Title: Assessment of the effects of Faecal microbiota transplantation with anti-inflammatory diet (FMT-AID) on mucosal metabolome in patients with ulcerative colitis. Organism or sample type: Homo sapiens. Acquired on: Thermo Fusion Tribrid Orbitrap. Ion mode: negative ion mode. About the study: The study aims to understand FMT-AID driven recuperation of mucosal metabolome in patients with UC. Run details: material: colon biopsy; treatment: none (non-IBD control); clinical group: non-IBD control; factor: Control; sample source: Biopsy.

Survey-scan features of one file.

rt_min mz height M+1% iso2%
1.15 96.9695 1.6e7 - -
1.15 199.0013 1.2e7 - -
1.15 259.0228 1.1e7 - -
1.15 194.9470 9.6e6 - -
1.15 199.8049 9.3e6 - -
1.15 296.9788 6.1e6 4 2
1.15 176.9360 5.3e6 - -
1.15 357.0002 4.9e6 6 2
1.15 326.9895 4.3e6 5 2
1.15 134.8946 4.0e6 - -
1.15 132.9464 3.6e6 - -
1.15 292.9241 2.9e6 - -
1.15 289.0337 2.1e6 7 -
1.15 155.8657 2.0e6 - -
1.15 459.0321 2.0e6 10 3
1.15 394.9561 1.5e6 4 3
1.15 489.0428 1.2e6 11 -
1.15 454.9774 9.8e5 6 3
1.15 387.0109 9.5e5 7 -
1.15 111.0200 8.8e5 - -
1.15 424.9668 8.5e5 6 -
1.15 338.9895 8.4e5 7 4
1.15 314.9061 5.5e5 - -
1.15 398.0268 5.3e5 - -
1.15 412.8833 3.7e5 - -
1.15 388.0661 3.4e5 12 -
1.15 178.9516 3.4e5 - -
1.15 266.9682 3.3e5 - -
1.15 157.8627 3.0e5 - -
1.18 229.0122 8.7e6 - -
1.18 153.8686 2.9e6 - -
1.18 172.8426 1.2e6 - -
1.18 136.8916 1.2e6 - -
1.18 134.9433 1.2e6 - -
1.18 322.0453 1.0e6 8 -
1.18 196.8952 1.0e6 - -
1.18 420.0225 6.2e5 9 -
1.18 135.8947 4.3e5 - -
1.18 154.8687 3.1e5 - -
1.21 116.9285 1.2e6 - -
1.21 434.0649 3.7e5 - -
1.24 89.0243 9.9e6 5 1
1.24 231.0320 7.0e5 - -
1.27 96.9695 1.4e7 - -
1.27 187.0421 1.8e6 - -
1.27 187.0015 1.1e6 - -
1.27 186.0457 4.3e5 - -
1.30 306.0772 1.6e7 11 4
1.30 89.0243 1.5e7 3 1
1.30 404.0543 4.2e6 9 4
1.30 134.8947 3.6e6 - -
1.30 536.0970 9.1e5 15 -
1.30 566.1077 7.3e5 18 -
1.30 502.0316 6.5e5 - -
1.33 96.9696 1.3e7 - -
1.33 506.0862 1.8e6 13 3
1.33 171.0065 3.3e5 - -
1.36 429.0214 2.0e6 9 -
1.39 199.8047 2.0e7 - -
1.39 176.8367 3.8e5 - -
1.42 229.0121 9.5e6 5 -
1.42 89.0243 5.6e6 - -
1.42 167.0210 3.7e6 5 -
1.42 174.8397 1.4e6 - -
1.42 183.0160 7.2e5 6 -
1.45 300.0496 1.4e6 9 -
1.45 367.0303 5.4e5 8 -
1.45 154.9282 5.3e5 - -
1.45 245.0435 3.6e5 6 -
1.45 318.9608 3.4e5 - -
1.48 399.0108 2.3e6 8 -
1.48 131.0349 2.3e6 5 -
1.48 168.9908 4.2e5 - -
1.48 197.8024 3.0e5 - -
1.51 199.0010 1.6e7 4 1
1.51 80.9746 1.8e6 - -
1.51 298.9271 6.1e5 - -
1.54 96.9695 6.5e6 - -
1.54 171.0078 2.6e6 5 34
1.54 256.9603 1.0e6 4 30
1.54 110.9853 5.0e5 - -
1.54 197.8028 3.6e5 - -
1.56 82.9718 3.9e5 - -
1.59 135.0311 1.7e7 6 -
1.59 116.9285 2.6e6 - -
1.59 174.0408 1.4e6 6 -
1.62 196.8117 8.8e5 6 -
1.62 197.0226 4.0e5 - -
1.62 197.8036 4.0e5 - -
1.65 197.8080 5.5e7 - -
1.65 195.8116 4.4e7 - -
1.65 199.8044 2.6e7 - -
1.65 201.8017 5.8e6 2 7
1.65 193.8162 2.6e6 - -
1.65 346.0564 1.7e6 - -
1.65 288.1206 1.6e6 10 -
1.65 160.8420 1.4e6 - -
1.65 162.8391 1.3e6 2 31
1.65 198.8081 1.1e6 18 47
1.65 92.9279 6.4e5 - -
